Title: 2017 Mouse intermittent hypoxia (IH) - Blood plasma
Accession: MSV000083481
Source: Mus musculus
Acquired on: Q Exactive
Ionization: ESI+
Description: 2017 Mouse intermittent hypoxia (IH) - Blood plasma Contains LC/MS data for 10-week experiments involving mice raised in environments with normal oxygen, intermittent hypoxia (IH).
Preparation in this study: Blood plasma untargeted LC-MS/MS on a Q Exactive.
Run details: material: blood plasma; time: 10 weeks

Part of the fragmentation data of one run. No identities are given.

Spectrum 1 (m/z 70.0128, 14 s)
67.3499	14
67.0547	32
62.2023	15
59.5216	100
56.0501	30
55.5782	13
54.7030	14
54.2173	13
51.6919	13
50.8062	13

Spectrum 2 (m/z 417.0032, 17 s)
382.0299	11
381.0266	100
359.0444	9
353.0316	3
337.0366	6
323.0209	7
280.0925	3
269.0489	6
255.0333	11
221.0191	3
204.0251	2
199.9916	32
132.0038	2
104.1072	3
96.9220	5
62.9822	5

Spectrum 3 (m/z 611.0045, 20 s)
462.9651	9
460.9671	5
404.0115	7
403.0087	73
396.9915	39
381.0265	8
337.0627	8
316.0833	8
315.0807	100
203.0538	31
199.9919	6
169.0590	6
151.0486	7
147.1132	3
135.0035	33
104.1072	3
82.9452	8
80.9482	18

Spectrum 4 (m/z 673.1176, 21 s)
673.1178	3
382.0303	4
381.0267	33
359.0446	4
338.0658	12
337.0625	100
316.0840	13
315.0806	99
279.0569	5
257.0749	3
247.0670	3
217.0564	2
204.0251	10
203.0777	5
199.9917	9
182.0430	4
138.0533	2
132.0038	3

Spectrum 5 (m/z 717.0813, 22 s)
717.0811	6
403.0084	21
381.0267	35
359.0446	42
337.0625	22
337.0370	8
316.0841	12
315.0806	100
287.0595	7
269.0491	22
255.0335	8
204.0252	10
203.0777	16
203.0536	6
199.9917	29
146.0195	5
138.0533	6
132.0039	6

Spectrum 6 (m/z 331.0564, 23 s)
331.0556	100
305.0663	18
288.0592	4
287.0557	43
269.0451	16
261.0764	6
244.0691	3
243.0658	30
225.0552	27
217.0866	4
201.0559	4
199.0765	9
181.0656	3
172.0285	3
164.0234	5
130.0183	3
125.1079	4
56.9654	17

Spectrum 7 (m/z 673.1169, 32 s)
673.1168	2
382.0293	3
381.0266	29
359.0443	4
338.0660	12
337.0625	100
316.0840	10
315.0806	77
293.0988	7
279.0566	5
247.0668	3
204.0251	9
203.0778	5
199.9914	6
182.0429	3
160.0608	13
132.0663	6
132.0039	3

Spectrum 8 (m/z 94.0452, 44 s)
83.0374	2
81.0335	4
80.0347	24
72.0283	13
71.0295	100
67.0547	3
62.0243	3

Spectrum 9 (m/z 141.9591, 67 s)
120.0240	2
88.0233	46
84.9599	6
79.0182	100
72.0811	4
70.0130	15
56.9653	8

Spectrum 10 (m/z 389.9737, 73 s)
389.9741	5
345.9848	7
331.0461	30
327.8168	5
302.0206	5
301.9943	20
291.9739	30
287.0557	16
279.0053	5
273.9623	7
243.0658	5
204.9424	4
149.0238	100
146.0195	17
135.0036	4
132.0041	32
71.0860	16
57.0705	5

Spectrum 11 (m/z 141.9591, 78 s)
120.0240	2
88.0233	46
84.9599	7
79.0182	100
70.0130	15
56.9653	8

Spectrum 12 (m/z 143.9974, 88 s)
122.0197	8
120.9812	2
102.9705	6
99.0443	8
97.0286	2
90.0198	2
88.0233	49
85.0286	3
84.9599	26
81.0145	4
79.0182	100
70.0130	15
56.9653	12

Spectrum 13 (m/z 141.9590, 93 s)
88.0233	42
84.9599	3
79.0181	100
70.0129	15
56.9653	8

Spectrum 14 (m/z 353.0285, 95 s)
353.0266	100
337.0154	12
311.0358	29
309.0378	26
308.9007	33
293.0247	12
267.0466	26
266.9116	9
265.0483	32
251.0089	51
248.9006	34
207.0191	14
165.9790	12
134.9982	35
123.9825	12
116.9666	10
96.9575	28
90.9767	12

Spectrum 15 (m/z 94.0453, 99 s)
82.0141	2
81.0335	6
80.0347	25
72.0283	15
71.0295	100
68.0500	4
67.0547	8
62.0243	2
53.0392	2

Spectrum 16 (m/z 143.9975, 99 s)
122.0197	6
102.9705	3
99.0443	4
90.0198	2
88.0234	47
84.9599	15
81.0146	4
79.0182	100
70.0130	14
56.9654	11

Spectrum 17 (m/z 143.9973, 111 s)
122.0197	6
102.9705	2
99.0443	4
88.0233	47
84.9599	11
81.0145	4
79.0182	100
70.0130	15
56.9653	11

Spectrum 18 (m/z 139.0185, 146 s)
131.9748	3
121.0401	3
116.9722	6
116.9665	6
116.0023	3
114.0893	5
113.9641	4
112.0761	3
112.0397	4
99.0555	5
98.9844	9
98.0603	3
97.9916	6
94.0653	4
83.0494	3
74.0968	44
72.9375	3
56.9653	100

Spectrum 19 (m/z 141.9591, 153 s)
102.0340	3
88.0233	41
79.0181	100
70.0129	17
56.9653	9

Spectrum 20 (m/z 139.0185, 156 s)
131.9747	3
122.0605	3
116.9722	6
116.9665	4
116.0023	4
114.0893	3
113.9641	6
113.1076	3
112.0397	3
111.0556	3
110.0603	3
99.0555	4
98.9844	9
97.9915	7
94.0653	3
74.0968	37
72.9374	4
56.9654	100

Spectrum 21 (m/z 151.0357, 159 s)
131.9748	20
128.0198	11
115.9645	9
113.9641	35
111.9687	5
111.0206	16
110.0204	17
100.0245	5
100.0141	5
99.0141	8
97.0287	15
97.0098	25
96.0095	10
88.0233	53
88.0044	36
87.0042	100
79.0181	14
77.9990	8

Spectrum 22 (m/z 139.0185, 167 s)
131.9747	3
121.0400	2
116.9722	5
116.9665	4
116.0022	4
114.0893	4
113.9641	5
113.1076	3
111.0557	3
110.0604	3
99.0555	4
98.9843	9
97.9915	5
97.0650	2
94.0653	3
74.0968	51
72.9375	4
56.9653	100

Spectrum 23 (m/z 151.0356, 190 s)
133.9751	5
131.9748	22
128.0198	9
115.9645	8
113.9641	33
111.0206	24
110.0204	19
100.0140	6
99.0142	5
97.0286	15
97.0097	25
96.0095	10
89.0020	6
88.0233	49
88.0044	39
87.0042	100
79.0181	13
77.9990	9

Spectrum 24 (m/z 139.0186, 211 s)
131.9749	3
121.0402	3
116.9723	4
116.0023	2
114.0894	10
113.9642	5
112.0397	2
99.0555	4
98.9845	7
98.0715	3
98.0603	2
97.9916	3
80.9482	6
74.0968	100
72.9375	4
56.9654	62

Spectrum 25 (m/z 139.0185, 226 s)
131.9749	12
121.0402	3
116.9723	11
116.0022	3
114.0894	10
113.9641	25
112.0396	3
111.0557	3
110.0606	3
99.0556	5
98.9844	11
98.0715	3
97.9915	5
90.9478	7
74.0968	100
72.9375	17
56.9654	87
56.9428	4

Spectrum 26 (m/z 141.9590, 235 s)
102.0340	5
88.0232	33
79.0181	100
70.0129	18
56.9653	9

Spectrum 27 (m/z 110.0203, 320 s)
110.0204	5
96.0095	18
88.0043	2
87.0042	100
86.0066	3
77.9990	4
72.9374	3
70.0655	3
69.0451	4
68.0499	2

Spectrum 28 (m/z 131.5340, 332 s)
117.9599	4
116.9723	3
115.9645	11
113.9641	45
112.0182	7
111.0205	14
110.0203	16
99.0140	6
98.0074	11
97.0097	27
96.0095	14
90.0551	3
89.0021	15
88.0044	40
87.0042	100
86.0966	14
86.0602	5
77.9990	10

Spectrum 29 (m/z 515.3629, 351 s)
515.3652	100
462.2810	5
460.3836	5
459.2645	5
444.2738	28
443.2697	27
403.2034	19
378.2793	7
347.1417	5
310.3119	5
218.1542	5
185.8707	6
132.8527	5
131.8681	4
116.1113	4
87.1226	4
72.0683	4
57.0704	6

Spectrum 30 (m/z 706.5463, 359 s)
526.4849	3
282.2793	4
264.2689	2
186.0782	4
185.0773	11
184.0740	100
125.0003	5
86.0966	11
60.0813	3
60.0449	4

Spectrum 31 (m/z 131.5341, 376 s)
117.9599	13
116.9723	4
115.9645	30
113.9640	11
112.0183	18
111.0206	45
110.0204	4
106.0152	4
100.0142	6
100.0109	4
98.0075	25
97.0098	72
96.0096	5
89.0021	41
88.0044	100
87.0042	30
86.0966	13
86.0603	4

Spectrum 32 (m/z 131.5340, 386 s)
120.0259	3
118.9678	3
117.9599	10
116.9724	6
115.9645	27
113.9641	8
112.0182	16
111.0206	36
110.0203	3
100.0142	5
98.0075	22
97.0098	66
89.0021	34
88.0044	100
87.0043	13
86.0966	6
86.0602	3
78.9992	3

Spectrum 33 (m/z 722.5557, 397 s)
722.5552	27
540.4762	4
186.0783	3
185.0776	16
184.0741	100
146.9823	3
125.0004	7
86.0966	16
60.0813	3

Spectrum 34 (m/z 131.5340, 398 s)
117.9599	11
116.9721	6
115.9645	26
113.9641	7
112.0183	16
111.0206	44
110.0204	4
106.0152	5
100.0141	5
100.0109	3
98.0075	31
97.0098	67
96.0096	3
89.0022	40
88.0044	100
87.0042	13
86.0966	8
78.9991	4

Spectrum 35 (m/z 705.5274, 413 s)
186.0785	2
185.0776	11
184.0742	100
125.0004	5
86.0967	11
60.0813	2

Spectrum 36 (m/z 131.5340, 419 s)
120.0259	3
117.9600	9
116.9723	5
115.9645	27
113.9641	4
112.0183	17
111.0206	38
110.0205	2
106.0152	4
101.0119	2
100.0141	7
98.0075	26
97.0098	67
89.0022	39
88.0045	100
87.0042	10
86.0967	8
86.0602	2

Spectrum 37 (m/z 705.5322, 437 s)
186.0782	2
185.0774	11
184.0740	100
125.0003	5
86.0966	11
60.0813	3

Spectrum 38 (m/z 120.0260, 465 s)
113.9641	6
103.0950	5
102.0917	100
102.0553	4
74.0604	4
59.0735	3
58.0656	3
56.0500	4

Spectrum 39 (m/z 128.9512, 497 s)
113.9640	34
111.9687	4
110.0204	2
96.0094	9
87.0042	100
86.0066	7
77.9990	7

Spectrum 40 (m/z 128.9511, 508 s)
113.9640	34
111.9686	4
96.0094	10
87.0042	100
86.0066	8
84.0809	3
84.0446	4
77.9990	7
70.9421	2

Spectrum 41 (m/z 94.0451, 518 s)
81.0334	5
80.0346	24
72.0282	17
71.0295	100
68.0499	3
67.0547	13
62.0243	5
53.0392	3

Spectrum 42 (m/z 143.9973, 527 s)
122.0196	10
121.9666	6
120.9812	5
120.0240	3
102.9705	12
99.0442	8
90.0197	2
88.0233	51
84.9599	59
81.0145	4
79.0181	100
71.0495	2
70.0130	14
56.9653	11

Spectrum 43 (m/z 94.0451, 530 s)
81.0334	4
80.0346	25
72.0282	12
71.0295	100
67.0546	14
55.0548	4

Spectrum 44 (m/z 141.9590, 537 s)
120.0239	3
113.9640	2
88.0233	48
84.9598	9
79.0181	100
72.9374	2
70.0129	14
56.9653	9

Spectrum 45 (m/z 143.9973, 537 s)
122.0196	10
121.9665	5
120.9812	6
120.0240	3
102.9704	14
99.0442	7
97.0286	2
90.0197	3
88.0233	52
84.9598	62
81.0145	4
79.0181	100
70.0129	14
56.9653	12

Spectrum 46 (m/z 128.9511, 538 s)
113.9640	33
111.9686	3
110.0203	2
96.0094	10
87.0042	100
86.0066	7
84.0446	2
77.9990	7

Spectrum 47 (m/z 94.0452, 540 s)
81.0334	4
80.0346	30
72.0282	16
71.0294	100
68.0499	4
67.0546	10
62.0242	2
53.0391	3
